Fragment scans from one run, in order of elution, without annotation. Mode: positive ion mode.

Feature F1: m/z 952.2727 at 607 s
[207.0330,0.015], [221.0856,0.011], [223.0607,0.036], [267.0012,0.037], [281.0522,0.102], [297.0818,0.044], [341.0173,0.088], [355.0712,0.346],
[356.0692,0.012], [371.1021,0.364], [415.0344,0.017], [429.0894,0.182], [445.1218,0.187], [503.1065,0.044], [519.1419,0.027], [577.1372,0.015],
[621.2884,0.020], [845.5526,0.074], [952.2767,1.000]

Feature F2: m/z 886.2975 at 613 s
[580.8315,0.031], [581.8352,0.390], [582.8412,0.031], [612.8870,0.015], [613.8936,0.194], [614.8958,0.016], [886.2982,1.000]

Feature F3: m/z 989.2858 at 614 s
[211.1456,0.028], [266.9955,0.072], [267.0117,0.040], [281.0451,0.065], [281.0623,0.025], [297.0924,0.052], [341.0065,0.029], [341.0274,0.056],
[355.0725,0.342], [371.0946,0.195], [371.1259,0.047], [429.0889,0.146], [445.1140,0.159], [503.0851,0.027], [743.4611,0.040], [801.4308,0.055],
[852.5130,0.057], [855.5343,0.043], [885.5668,0.043], [904.2584,0.088], [907.2847,0.613], [908.5427,0.220], [924.5846,0.059], [929.0576,0.030],
[929.2501,0.093], [929.3390,0.134], [929.5955,0.030], [936.6209,0.045], [954.5809,0.019], [980.2015,0.061], [989.2880,1.000]

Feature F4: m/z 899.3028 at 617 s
[593.8381,0.013], [594.8448,0.169], [595.8486,0.209], [596.8611,0.108], [597.8359,0.007], [597.8677,0.039], [609.8742,0.009], [610.8741,0.098],
[611.8817,0.097], [612.8903,0.048], [613.8906,0.015], [899.3103,1.000]

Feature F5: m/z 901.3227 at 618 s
[595.8538,0.022], [596.8591,0.333], [597.8652,0.194], [598.8668,0.012], [611.8827,0.011], [612.8873,0.187], [613.8930,0.098], [901.3221,1.000]

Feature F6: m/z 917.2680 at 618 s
[611.8846,0.084], [612.8873,1.000], [613.8918,0.590], [614.9029,0.052]

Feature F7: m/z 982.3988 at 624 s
[88.1127,0.103], [922.3016,0.230], [923.3152,0.235], [924.3129,0.465], [982.3969,1.000]

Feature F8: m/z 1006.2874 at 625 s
[921.3008,0.346], [923.3145,0.061], [924.3152,1.000], [962.2964,0.087]

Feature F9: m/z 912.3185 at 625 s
[606.8488,0.031], [607.8558,0.303], [608.8625,0.352], [609.8686,0.319], [610.8740,0.240], [611.8809,0.172], [612.8868,0.111], [613.8915,0.046],
[912.3167,1.000]

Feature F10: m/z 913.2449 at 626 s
[607.8549,0.108], [608.8613,0.908], [609.8674,1.000], [610.8732,0.885], [611.8801,0.633], [612.8869,0.389], [613.8932,0.178]

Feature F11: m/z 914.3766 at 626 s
[608.8619,0.133], [609.8674,0.925], [610.8741,1.000], [611.8804,0.860], [612.8863,0.561], [613.8927,0.259], [614.8947,0.040]

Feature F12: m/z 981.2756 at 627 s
[88.1137,0.009], [921.3005,0.031], [922.2676,0.012], [922.2997,0.019], [922.3195,0.011], [923.3125,0.235], [981.2662,1.000]

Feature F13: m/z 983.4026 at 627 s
[86.0725,0.007], [88.1116,0.073], [920.6177,0.006], [923.3107,0.192], [924.2818,0.016], [924.3046,0.059], [924.3361,0.035], [925.3074,0.069],
[925.3469,0.052], [983.3982,1.000]

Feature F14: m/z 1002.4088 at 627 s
[102.1276,0.184], [917.2684,0.109], [920.2927,1.000], [958.2680,0.042]

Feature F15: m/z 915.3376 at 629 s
[609.8676,0.029], [610.8743,0.286], [611.8806,0.311], [612.8870,0.193], [613.8926,0.074], [614.8963,0.010], [915.3358,1.000]

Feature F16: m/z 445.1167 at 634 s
[59.0609,0.046], [73.0494,0.052], [139.1148,0.089], [147.0631,0.241], [156.9948,0.076], [185.1120,0.171], [185.1222,0.041], [186.1259,0.041],
[202.9581,0.086], [220.9762,0.180], [301.1392,0.131], [324.9980,0.191], [333.0934,0.230], [341.0183,1.000], [360.0201,0.115], [363.0795,0.115],
[384.8885,0.208], [384.9787,0.178], [401.0299,0.030], [428.3935,0.302], [429.0746,0.136], [429.1015,0.605], [445.1158,0.845]

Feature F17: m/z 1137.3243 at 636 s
[147.0630,0.012], [223.0629,0.011], [267.0002,0.028], [281.0511,0.056], [297.0872,0.031], [341.0201,0.097], [355.0688,0.191], [356.0697,0.013],
[356.0866,0.008], [371.1013,0.240], [372.0891,0.012], [429.0913,0.172], [445.1214,0.147], [503.0781,0.009], [503.1175,0.042], [519.1376,0.033],
[519.1656,0.015], [1077.1738,0.008], [1137.3253,1.000]

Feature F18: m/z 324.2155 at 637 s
[59.0553,0.012], [86.0987,0.037], [88.1135,0.013], [101.0605,0.016], [115.0772,0.019], [149.0223,0.353], [155.0130,0.018], [159.1013,0.018],
[205.0841,0.125], [205.0943,0.046], [237.0952,0.012], [263.9802,0.044], [264.0154,0.016], [264.9818,0.018], [279.1621,0.392], [282.9265,0.016],
[289.1292,0.027], [289.1696,0.022], [307.2084,0.025], [307.2386,0.048], [307.2698,0.034], [324.2169,1.000]

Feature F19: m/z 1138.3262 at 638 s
[221.0797,0.016], [223.0605,0.012], [281.0504,0.045], [297.0789,0.018], [341.0115,0.017], [341.0291,0.028], [343.0095,0.015], [355.0690,0.173],
[356.0768,0.057], [371.1074,0.192], [372.1016,0.039], [373.0822,0.011], [415.0371,0.019], [429.0938,0.073], [431.0789,0.027], [445.1229,0.073],
[446.1006,0.025], [446.1238,0.037], [447.1080,0.027], [503.1000,0.021], [519.1272,0.027], [764.8834,0.026], [952.3300,0.011], [952.3616,0.011],
[954.3314,0.011], [954.3518,0.011], [956.3884,0.018], [956.4298,0.011], [1033.2594,0.015], [1068.2604,0.012], [1078.0360,0.012], [1078.3878,0.035],
[1078.4355,0.015], [1078.5167,0.012], [1102.6067,0.016], [1138.3157,1.000]

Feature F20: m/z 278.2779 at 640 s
[98.9756,0.439], [149.0228,1.000], [158.0123,0.935], [176.0236,0.030], [205.0865,0.608], [218.0322,0.098], [218.0691,0.110], [243.1224,0.052],
[261.2422,0.059]

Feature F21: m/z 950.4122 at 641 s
[612.8873,0.017], [613.8944,0.181], [614.8973,0.015], [644.9436,0.031], [645.9506,0.371], [646.9575,0.031], [950.4137,1.000]

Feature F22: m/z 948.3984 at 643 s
[610.8765,0.011], [611.8835,0.056], [612.8887,0.088], [613.8602,0.006], [613.8903,0.027], [614.8960,0.010], [642.9237,0.006], [642.9502,0.006],
[643.9376,0.170], [644.9438,0.118], [645.9490,0.051], [646.9364,0.016], [818.1254,0.006], [888.3585,0.007], [888.5541,0.009], [888.7244,0.006],
[888.7708,0.006], [931.5529,0.006], [945.3907,0.009], [948.3948,1.000]

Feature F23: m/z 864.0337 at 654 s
[474.3153,0.247], [579.5160,0.796], [741.8481,0.206], [743.4443,0.516], [744.5976,0.361], [760.8493,0.313], [786.6604,0.583], [803.8385,0.429],
[846.8545,0.330], [846.8724,0.770], [864.0417,1.000]

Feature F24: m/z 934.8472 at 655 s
[86.0713,0.260], [323.0901,0.109], [351.1245,0.228], [575.3545,0.073], [575.3917,0.319], [591.3729,0.074], [603.4174,0.112], [666.8131,0.078],
[726.8267,0.123], [731.4095,0.287], [821.5139,0.174], [827.6107,0.175], [827.6462,0.557], [827.6743,0.120], [827.6942,0.469], [845.6625,0.265],
[857.7159,1.000], [861.5314,0.134], [867.8586,0.089], [874.4823,0.224], [874.7411,0.224], [874.7929,0.741], [874.8268,0.236], [875.7495,0.135],
[899.5350,0.091], [899.7271,0.159], [899.7641,0.740], [899.7996,0.046], [916.8314,0.046], [917.7184,0.092], [917.7406,0.103], [917.7678,0.368],
[917.8105,0.299], [917.9129,0.046]

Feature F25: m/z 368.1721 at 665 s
[88.1132,1.000], [89.1164,0.494], [90.1191,0.068], [323.3159,0.035]

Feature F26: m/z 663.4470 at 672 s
[383.1405,0.022], [439.2035,0.054], [495.2665,0.220], [551.3303,0.218], [607.3926,0.267], [663.4570,1.000]

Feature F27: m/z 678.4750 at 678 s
[89.0602,0.006], [133.0869,0.012], [177.1129,0.010], [247.2047,0.011], [291.2297,0.019], [335.2588,0.010], [341.3010,0.006], [535.3152,0.010],
[580.5382,0.206], [661.4578,0.130], [678.4794,1.000]

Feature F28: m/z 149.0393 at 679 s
[65.0404,0.881], [80.0264,0.042], [93.0337,0.462], [121.0285,1.000]

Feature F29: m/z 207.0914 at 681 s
[65.0414,0.054], [65.9271,0.324], [80.9492,0.299], [105.0287,0.324], [105.9571,0.034], [119.0908,0.036], [121.9752,0.220], [121.9862,0.073],
[122.0345,0.073], [124.9363,0.558], [129.9552,0.265], [132.1401,0.115], [149.0170,0.406], [149.1167,0.081], [150.0288,0.652], [151.0253,0.463],
[162.9883,0.340], [165.9656,1.000], [165.9805,0.129], [189.0009,0.046], [189.1407,0.137], [190.1100,0.138]

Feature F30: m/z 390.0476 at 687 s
[88.1133,0.534], [111.0430,0.246], [149.0248,0.727], [256.2643,0.290], [264.0139,0.294], [276.8944,0.818], [280.1755,0.303], [284.8906,0.262],
[285.9150,0.438], [285.9595,0.438], [294.9012,0.756], [301.1550,0.404], [302.1521,0.405], [304.9783,0.565], [312.9325,0.756], [313.2772,0.412],
[329.8628,0.376], [329.9680,0.752], [345.9693,0.626], [346.0305,0.385], [348.9808,0.339], [355.0661,0.683], [355.0833,0.634], [355.1909,0.390],
[355.2496,0.951], [355.2856,1.000], [355.3133,0.342], [357.0596,0.416], [372.2236,0.250], [373.1097,0.400], [373.2115,0.250], [373.2379,0.550],
[373.3085,0.300]

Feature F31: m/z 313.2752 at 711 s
[91.0551,0.692], [105.0288,0.059], [149.0229,1.000], [205.0861,0.344], [226.9882,0.043], [239.0723,0.044], [245.2251,0.032], [269.0345,0.092],
[296.1938,0.035], [313.2767,0.094]

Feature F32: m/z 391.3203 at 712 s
[71.0870,0.030], [149.0233,1.000], [167.0339,0.143], [279.1599,0.093]

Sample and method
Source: Homo sapiens
Material: lipid standards
Run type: standard
Method: reversed-phase LC-MS positive mode QTOF
Dataset: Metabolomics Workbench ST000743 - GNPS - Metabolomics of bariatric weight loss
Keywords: Metabolomics Workbench, ST000743, MS analysis
Repository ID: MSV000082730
